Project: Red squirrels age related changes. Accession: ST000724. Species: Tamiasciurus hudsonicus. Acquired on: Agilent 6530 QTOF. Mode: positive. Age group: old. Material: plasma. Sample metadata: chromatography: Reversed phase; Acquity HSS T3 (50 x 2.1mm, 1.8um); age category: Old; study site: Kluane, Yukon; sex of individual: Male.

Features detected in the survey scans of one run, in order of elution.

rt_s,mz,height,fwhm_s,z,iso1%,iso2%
847,302.232,4.7e3,5,-,-,-
847,517.242,1.4e4,5,1,29,7
847,441.228,7.4e3,5,1,32,9
847,265.193,3.5e3,4,1,27,-
848,55.055,5.8e3,5,-,-,-
849,238.075,7.3e3,6,1,17,-
849,181.085,5.3e3,6,-,-,-
849,325.211,3.0e3,4,-,-,-
849,243.055,1.0e4,6,-,-,-
849,203.065,7.5e3,6,1,11,-
849,83.086,6.4e3,6,-,-,-
849,254.048,6.3e3,6,-,-,-
849,295.074,5.7e3,6,1,16,-
849,273.066,4.4e3,3,-,-,-
849,114.971,3.0e3,7,-,-,-
849,119.542,3.0e3,5,-,-,-
850,155.997,7.4e3,6,1,14,-
850,285.068,5.3e3,5,1,23,-
850,278.212,9.2e3,5,-,-,-
851,297.168,4.8e3,10,-,-,-
853,197.154,3.2e3,6,1,17,-
854,255.157,8.7e3,5,-,-,-
854,322.169,1.0e4,5,-,-,-
856,422.129,1.2e4,7,2,52,-
858,383.171,1.0e4,6,1,23,-
858,293.137,1.0e4,3,1,17,-
858,149.133,3.5e3,6,-,-,-
858,253.145,3.3e3,7,-,-,-
858,271.154,3.1e3,6,-,-,-
859,187.133,5.5e3,8,1,18,-
860,241.142,1.6e4,7,1,15,-
860,209.117,8.1e3,8,-,-,-
860,155.107,5.2e3,7,-,-,-
860,223.129,3.1e3,8,-,-,-
860,237.112,4.9e3,4,-,-,-
861,252.158,4.6e3,5,-,-,-
862,713.298,5.9e3,8,1,42,18
862,367.137,4.3e3,7,-,-,-
862,249.110,3.0e3,7,-,-,-
862,231.142,1.3e4,5,-,-,-
863,479.264,3.7e3,7,-,-,-
864,143.960,5.6e3,61,-,-,-
867,163.112,1.1e4,6,1,15,-
869,422.130,8.5e3,5,2,53,-
871,225.114,1.0e4,5,1,15,-
872,247.096,6.4e3,5,1,17,-
873,211.131,5.6e3,7,-,-,-
875,168.983,2.9e3,201,-,-,-
876,379.211,5.4e3,5,1,26,17
876,349.201,3.5e3,7,-,-,-
877,267.158,4.3e3,9,-,-,-
879,143.959,6.1e3,17,-,-,-
879,214.178,7.2e3,6,-,-,-
879,268.188,6.4e3,7,1,26,-
879,236.161,3.4e3,6,-,-,-
880,422.130,8.0e3,5,2,58,-
880,231.159,6.0e3,7,1,17,-
881,155.571,3.8e3,6,2,22,-
881,248.186,3.7e3,6,-,-,-
883,261.111,1.4e4,6,1,16,-
885,113.964,3.9e3,176,-,-,-
886,252.123,3.7e3,5,-,-,-
886,172.977,1.3e4,388,-,-,-
887,358.260,8.5e3,5,1,22,5
888,223.100,6.5e3,5,-,-,-
889,245.079,1.6e4,5,1,17,3
889,149.023,1.1e4,4,1,10,-
889,59.050,5.2e3,6,-,-,-
889,115.112,3.4e3,7,-,-,-
889,191.164,6.7e3,7,-,-,-
890,143.960,6.4e3,28,-,-,-
890,257.175,3.6e3,6,1,23,-
890,279.158,7.6e3,8,1,19,-
891,214.126,1.3e4,3,1,17,-
891,301.216,6.7e3,5,1,27,-
891,535.253,6.3e3,6,-,-,-
891,238.178,6.3e3,5,-,-,-
891,97.969,5.9e3,84,-,-,-
891,184.990,5.7e3,84,-,-,-
891,216.196,6.2e3,5,1,16,-
891,319.227,5.0e3,6,1,26,-
893,167.013,5.3e3,352,-,-,-
893,677.353,4.9e3,5,1,36,11
893,583.328,4.1e3,4,1,35,-
895,182.985,9.9e3,366,1,12,-
896,283.187,3.5e3,7,1,23,-
897,251.128,3.4e3,5,-,-,-
899,297.169,3.6e3,5,1,18,-
899,126.977,1.0e4,246,1,17,-
899,143.963,6.1e3,13,-,-,-
900,96.962,3.4e3,208,-,-,-
901,221.117,5.6e3,5,1,14,-
902,209.118,1.9e4,6,1,13,-
902,267.205,1.1e4,6,1,23,-
902,535.252,6.0e3,6,1,32,-
903,249.111,1.9e4,5,1,14,-
903,301.216,7.9e3,5,1,23,-
906,239.127,1.3e4,3,-,-,-
906,199.134,6.1e3,5,-,-,-
906,107.029,4.1e3,227,-,-,-
906,158.998,1.0e4,232,-,-,-
908,233.152,1.2e4,4,-,-,-
908,128.988,5.5e3,208,-,-,-
908,193.157,3.5e3,5,-,-,-
908,116.985,2.9e3,207,-,-,-
908,537.268,6.6e3,4,1,30,-
909,245.080,1.1e4,4,-,-,-
909,235.133,6.5e3,3,-,-,-
909,321.244,6.1e3,4,1,26,-
909,177.056,4.8e3,4,-,-,-
909,303.232,4.2e3,5,1,21,-
909,223.102,3.1e3,3,-,-,-
911,273.128,7.4e3,9,-,-,-
911,301.124,4.9e3,11,-,-,-
912,751.391,2.0e4,7,1,44,-
912,275.124,1.0e4,10,-,-,-
912,773.374,9.2e3,8,1,46,-
912,139.074,4.5e3,6,-,-,-
912,733.405,3.1e3,7,-,-,-
913,177.126,1.7e4,6,-,-,-
913,252.129,7.6e3,7,-,-,-
913,513.236,6.6e3,5,-,-,-
913,237.166,5.5e3,7,1,20,-
913,757.405,5.5e3,6,1,47,-
913,167.142,5.2e3,6,1,18,-
913,262.201,4.0e3,7,-,-,-
913,783.336,3.5e3,7,1,64,41
913,326.084,3.4e3,8,-,-,-
913,133.100,3.0e3,6,-,-,-
913,269.113,1.9e4,8,1,15,-
913,715.420,1.8e4,4,1,41,13
913,527.256,1.7e4,6,1,29,9
913,149.131,1.0e4,5,1,15,-
913,367.205,8.8e3,5,2,36,-
913,111.044,8.0e3,6,-,-,-
913,537.218,6.3e3,5,1,34,31
913,512.228,5.8e3,5,-,-,-
913,789.345,5.6e3,6,1,38,39
913,510.230,4.6e3,5,1,47,-
913,125.059,3.9e3,6,-,-,-
913,249.114,3.7e3,6,-,-,-
913,109.099,3.0e3,6,-,-,-
914,258.118,1.4e4,6,2,34,-
914,519.227,9.9e3,5,1,27,-
914,521.240,7.0e3,9,1,40,23
914,788.338,6.3e3,7,-,-,-
914,759.387,5.8e3,6,1,45,-
914,779.390,5.2e3,6,1,43,-
914,171.137,4.8e3,8,-,-,-
914,113.095,4.8e3,6,-,-,-
914,242.144,4.4e3,7,-,-,-
914,737.400,3.8e3,6,1,47,-
914,276.215,3.1e3,9,-,-,-
914,241.128,3.5e3,7,2,33,-
915,259.119,7.4e3,7,-,-,-
915,501.262,6.4e3,8,1,19,-
915,767.359,5.7e3,7,-,-,-
915,251.634,4.5e3,7,-,-,-
915,287.143,3.3e3,10,-,-,-
915,330.077,1.3e4,9,-,-,-
915,299.136,3.3e3,7,-,-,-
916,135.558,6.0e3,10,-,-,-
921,344.243,9.3e3,7,1,26,-
924,279.158,4.0e3,6,1,23,-
926,180.137,1.0e4,5,1,14,-
927,255.158,5.2e3,14,1,16,-
927,223.132,3.3e3,7,-,-,-
928,333.206,3.5e3,4,1,29,-
928,182.985,1.0e4,81,-,-,-
928,281.173,5.0e3,6,1,22,-
929,328.249,1.6e4,5,1,24,5
930,143.960,6.7e3,26,-,-,-
933,207.136,7.2e3,5,1,20,-
933,273.172,5.3e3,5,-,-,-
933,167.143,3.3e3,5,-,-,-
934,295.153,1.6e4,5,1,19,-
934,233.152,6.2e3,6,1,19,-
934,107.029,3.1e3,166,-,-,-
935,387.215,1.1e4,5,1,25,-
935,365.232,4.4e3,6,1,28,-
936,194.118,7.6e3,6,-,-,-
936,391.211,6.4e3,11,1,22,12
937,347.223,1.4e4,5,1,25,-
937,515.286,8.9e3,5,1,29,9
937,369.204,6.6e3,4,1,25,16
937,315.135,5.3e3,6,1,26,-
937,537.268,5.1e3,5,1,31,-
937,321.241,3.1e3,5,1,21,-
939,143.963,5.9e3,5,-,-,-
941,139.966,3.2e3,62,-,-,-
941,545.308,3.1e3,5,1,37,-
943,251.126,7.4e3,5,1,19,-
946,465.174,4.8e3,6,1,26,-
946,387.214,1.3e4,5,1,24,-
946,249.150,3.1e3,7,1,27,-
947,110.009,4.3e3,81,-,-,-
947,365.231,3.6e3,6,-,-,-
948,337.119,3.4e3,6,-,-,-
948,315.136,9.8e3,5,1,24,-
948,535.252,5.4e3,10,1,40,-
948,513.271,3.4e3,7,1,37,-
949,337.237,6.2e3,5,1,23,-
950,267.159,8.7e3,6,1,17,-
952,341.160,3.6e3,5,-,-,-
953,279.158,3.0e3,8,1,27,-
954,168.983,3.2e3,44,1,17,-
955,211.131,3.9e3,6,-,-,-
955,277.142,1.5e4,5,1,14,-
955,272.187,3.9e3,4,-,-,-
956,255.161,1.1e4,5,1,17,58
956,335.221,3.7e3,7,1,26,-
956,537.267,6.5e3,17,1,36,13
958,309.077,3.2e3,22,-,-,-
960,226.181,1.8e4,5,1,20,-
960,303.231,5.7e3,7,1,22,-
960,519.259,3.8e3,5,1,29,-
961,479.265,7.2e3,12,-,-,-
961,363.217,4.5e3,5,1,26,-
962,228.161,6.1e3,5,-,-,-
962,250.142,5.8e3,6,-,-,-
962,535.252,4.2e3,6,1,31,-
963,206.107,7.6e3,5,2,30,-
963,251.137,3.3e3,4,-,-,-
963,271.087,2.0e4,6,-,-,-
963,133.558,1.1e4,6,-,-,-
963,282.080,7.0e3,5,1,22,-
963,266.108,5.5e3,6,-,-,-
963,299.185,4.6e3,3,-,-,-
963,57.071,3.9e3,6,-,-,-
963,244.076,3.2e3,5,-,-,-
963,210.045,3.0e3,6,-,-,-
964,295.189,1.3e4,7,1,19,-
964,419.241,7.5e3,5,1,26,-
964,272.078,6.5e3,7,-,-,-
964,287.236,4.3e3,6,1,27,-
964,411.206,3.9e3,5,-,-,-
964,231.101,3.5e3,6,-,-,-
964,245.117,5.8e3,6,-,-,-
964,521.272,4.1e3,5,1,34,-
966,277.142,1.1e4,5,1,20,-
966,255.171,6.4e3,3,-,-,-
966,307.153,1.6e4,5,1,20,-
966,285.173,3.9e3,5,-,-,-
967,223.133,1.3e4,6,-,-,-
967,201.148,3.4e3,6,-,-,-
968,207.137,3.6e3,6,1,19,-
969,237.148,1.6e4,7,1,14,-
969,941.211,3.8e3,4,2,59,-
969,940.961,3.2e3,5,2,88,-
970,215.165,5.6e3,5,-,-,-
970,197.154,5.4e3,6,-,-,-
971,520.233,3.4e3,5,-,-,-
971,169.586,3.3e3,5,2,32,-
971,353.203,3.0e3,6,-,-,-
971,241.180,1.7e4,5,1,17,-
971,259.191,1.4e4,5,1,16,-
971,149.073,4.3e3,7,-,-,-
971,513.269,3.7e3,6,1,55,-
971,495.261,3.2e3,6,-,-,-
972,274.184,8.0e3,5,-,-,-
972,301.217,7.2e3,6,1,22,-
972,319.229,6.4e3,6,1,34,-
972,477.249,5.7e3,6,1,32,-
972,331.228,3.3e3,4,1,26,-
972,551.218,3.2e3,7,1,36,-
972,535.252,1.3e4,5,1,34,13
972,463.270,8.6e3,5,1,34,11
972,521.271,7.8e3,5,1,29,-
972,451.196,3.9e3,7,1,32,-
973,269.226,4.9e3,4,1,28,-
973,143.960,7.2e3,24,-,-,-
976,128.987,6.4e3,85,-,-,-
976,420.296,3.1e3,6,-,-,-
977,348.275,1.7e4,5,1,23,-
978,145.955,3.0e3,81,-,-,-
979,250.178,1.5e4,6,1,18,-
980,143.961,7.1e3,9,-,-,-
981,113.964,4.4e3,85,-,-,-
981,183.137,3.1e3,9,-,-,-
981,421.275,1.5e4,5,1,34,-
982,515.299,1.8e4,5,1,35,8
982,403.263,6.0e3,5,1,37,-
982,235.168,3.2e3,5,-,-,-
983,265.147,3.2e3,4,-,-,-
984,777.694,1.3e4,5,1,21,-
985,281.174,5.9e3,6,-,-,-
985,96.962,4.2e3,80,-,-,-
985,139.967,3.4e3,21,-,-,-
986,184.989,6.3e3,79,-,-,-
988,142.966,5.2e3,81,-,-,-
989,158.998,1.2e4,84,-,-,-
989,249.181,3.0e3,4,-,-,-
990,517.242,4.1e3,5,1,24,13
992,172.977,1.4e4,284,-,-,-
992,211.132,4.4e3,5,-,-,-
992,158.007,3.3e3,81,-,-,-
993,126.976,9.9e3,87,-,-,-
993,97.969,6.1e3,240,-,-,-
994,376.269,8.9e3,5,1,25,-
994,277.180,3.8e3,4,-,-,-
994,171.137,3.5e3,6,1,19,-
995,193.120,3.3e3,5,-,-,-
995,143.960,7.4e3,13,-,-,-
996,293.172,1.0e4,5,1,19,-
997,451.190,3.0e3,4,1,34,-
997,239.127,3.2e3,5,-,-,-
998,213.064,1.1e4,4,2,27,-
998,135.077,5.6e3,5,-,-,-
998,281.098,3.5e3,4,-,-,-
998,425.134,1.2e4,6,1,27,12
998,432.237,7.4e3,7,1,29,-
998,105.067,6.8e3,6,-,-,-
998,369.170,4.2e3,5,-,-,-
998,471.282,4.0e3,5,1,36,-
999,418.221,7.9e3,7,1,33,-
999,330.262,5.0e3,9,-,-,-
999,507.224,3.7e3,6,-,-,-
999,495.248,3.0e3,6,-,-,-
1000,184.983,7.1e3,4,-,-,-
1000,143.957,7.0e3,7,-,-,-
1001,223.166,6.2e3,3,-,-,-
1001,139.964,3.0e3,18,-,-,-
1001,535.251,5.2e3,5,1,30,19
1001,439.195,3.9e3,6,-,-,-
1002,237.181,2.0e4,4,1,17,-
1002,318.227,7.8e3,5,1,31,-
1002,265.180,6.8e3,5,1,24,-
1002,648.336,4.1e3,6,1,45,13
1002,170.077,4.0e3,5,-,-,-
1002,355.121,3.4e3,3,1,28,-
1003,283.195,6.9e3,5,1,20,-
1003,339.152,5.4e3,5,1,25,-
1003,267.157,5.6e3,5,-,-,-
1004,253.142,1.1e4,5,1,17,-
1004,143.962,6.9e3,6,-,-,-
1004,227.165,4.8e3,5,1,20,-
1004,213.148,6.6e3,4,1,16,-
1004,195.136,5.6e3,4,1,14,-
1004,299.128,4.3e3,3,-,-,-
1005,223.147,8.5e3,3,-,-,-
1005,271.088,4.5e3,6,-,-,-
1006,263.130,1.5e4,6,1,16,-
1006,277.144,4.1e3,8,-,-,-
1006,401.247,1.1e4,5,1,26,-
1008,303.158,6.1e3,5,-,-,-
1008,143.995,3.3e3,3,-,-,-
1008,295.189,1.0e4,5,1,19,-
1009,255.186,4.0e3,3,-,-,-
1009,175.112,1.3e4,5,1,16,-
1009,603.353,1.2e4,5,1,38,11
1009,567.331,2.9e3,5,1,41,-
1010,661.356,1.1e4,5,1,38,13
1010,585.343,4.8e3,5,1,44,-
1010,499.300,3.3e3,6,1,37,-
1010,369.225,3.2e3,4,1,20,-
1010,293.178,3.0e3,4,-,-,-
1012,301.213,4.8e3,5,1,24,-
1012,680.005,6.3e3,5,3,97,-
1012,168.578,3.0e3,4,-,-,-
1012,137.132,3.0e3,5,-,-,-
1013,497.288,1.3e4,5,1,36,-
1013,257.174,1.3e4,5,-,-,-
1013,239.165,9.8e3,6,1,15,-
1013,221.154,5.0e3,5,1,22,-
1013,517.243,3.1e3,7,1,40,-
1013,259.190,4.7e3,5,-,-,-
1013,455.228,3.0e3,3,1,27,-
1014,281.173,1.6e4,5,1,17,-
1014,235.133,8.9e3,6,1,19,-
1014,241.180,5.5e3,5,-,-,-
1014,257.118,5.1e3,7,-,-,-
1014,477.249,5.0e3,6,1,28,-
1015,182.985,9.7e3,202,-,-,-
1017,288.290,1.2e4,5,1,21,-
1018,353.230,1.1e4,9,1,25,-
1018,295.223,3.1e3,9,-,-,-
1020,169.159,1.5e4,5,1,15,-
1020,399.112,4.8e3,6,-,-,-
1020,398.105,3.7e3,5,-,-,-
1020,429.146,3.6e3,6,1,25,11
1020,351.215,3.4e3,17,-,-,-
1020,125.132,3.0e3,6,-,-,-
1021,362.218,1.3e4,5,1,27,-
1021,126.977,1.0e4,210,-,-,-
1021,192.073,8.0e3,5,2,24,-
1021,327.182,7.6e3,5,-,-,-
1021,409.164,1.1e4,4,1,25,-
1021,387.182,4.2e3,4,-,-,-
1025,373.274,5.2e3,6,1,29,10
1025,324.243,3.8e3,5,-,-,-
1025,337.237,3.8e3,5,1,31,-
1025,315.142,3.4e3,4,-,-,-
1025,455.227,3.3e3,6,1,28,-
1025,195.138,3.2e3,8,-,-,-
1026,573.295,2.0e4,4,1,30,8
1026,262.201,1.2e4,6,-,-,-
1026,345.101,9.3e3,5,1,23,29
1026,209.154,8.3e3,5,1,14,-
1026,563.266,6.8e3,4,1,29,44
1026,177.127,3.5e3,5,-,-,-
